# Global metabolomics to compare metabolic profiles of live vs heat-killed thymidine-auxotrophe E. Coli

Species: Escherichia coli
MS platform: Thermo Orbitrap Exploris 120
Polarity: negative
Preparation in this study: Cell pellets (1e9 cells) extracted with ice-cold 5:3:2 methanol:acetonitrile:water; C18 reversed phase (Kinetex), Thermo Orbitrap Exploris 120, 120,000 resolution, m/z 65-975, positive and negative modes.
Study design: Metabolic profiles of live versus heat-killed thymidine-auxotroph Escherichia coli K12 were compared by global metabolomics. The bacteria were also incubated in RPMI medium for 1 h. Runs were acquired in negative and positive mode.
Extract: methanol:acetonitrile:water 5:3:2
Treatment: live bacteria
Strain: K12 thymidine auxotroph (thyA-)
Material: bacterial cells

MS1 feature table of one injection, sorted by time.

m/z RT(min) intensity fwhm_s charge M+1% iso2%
296.820 0.56 2.1e5 1 - - -
285.911 0.56 1.7e5 2 - - -
836.964 0.56 1.5e5 2 - - -
212.910 0.56 1.2e5 1 - - -
213.908 0.56 1.1e5 2 - - -
164.957 0.56 1.1e5 1 - - -
473.028 0.56 9.2e4 1 - - -
837.299 0.56 9.0e4 3 - - -
267.900 0.56 8.3e4 1 - - -
491.038 0.56 7.8e4 1 - - -
789.780 0.56 5.3e4 2 - - -
370.979 0.56 3.6e5 3 1 12 -
387.010 0.56 8.1e4 2 - - -
661.046 0.56 6.5e4 1 - - -
420.022 0.56 7.1e5 2 1 9 -
352.968 0.56 5.2e5 2 - - -
266.005 0.56 2.2e5 2 - - -
447.818 0.56 1.8e5 1 - - -
523.999 0.56 1.7e5 1 - - -
334.958 0.56 1.6e5 2 - - -
356.999 0.56 1.4e5 2 - - -
539.045 0.56 1.2e5 1 - - -
385.817 0.56 7.5e4 1 - - -
363.982 0.56 7.5e4 1 - - -
428.847 0.56 6.5e4 1 - - -
384.820 0.56 6.3e4 1 - - -
216.928 0.57 6.5e5 2 - - -
547.074 0.57 5.2e5 3 1 15 -
343.091 0.57 4.9e5 2 - - -
412.882 0.57 4.8e5 2 - - -
390.900 0.57 4.7e5 1 - - -
264.952 0.57 3.6e5 2 - - -
329.076 0.57 3.5e5 2 - - -
198.918 0.57 2.7e5 2 - - -
268.983 0.57 2.4e5 2 - - -
401.016 0.57 2.3e5 3 - - -
210.910 0.57 2.0e5 3 - - -
380.939 0.57 1.3e5 2 - - -
510.859 0.57 1.3e5 1 - - -
261.038 0.57 1.2e5 2 - - -
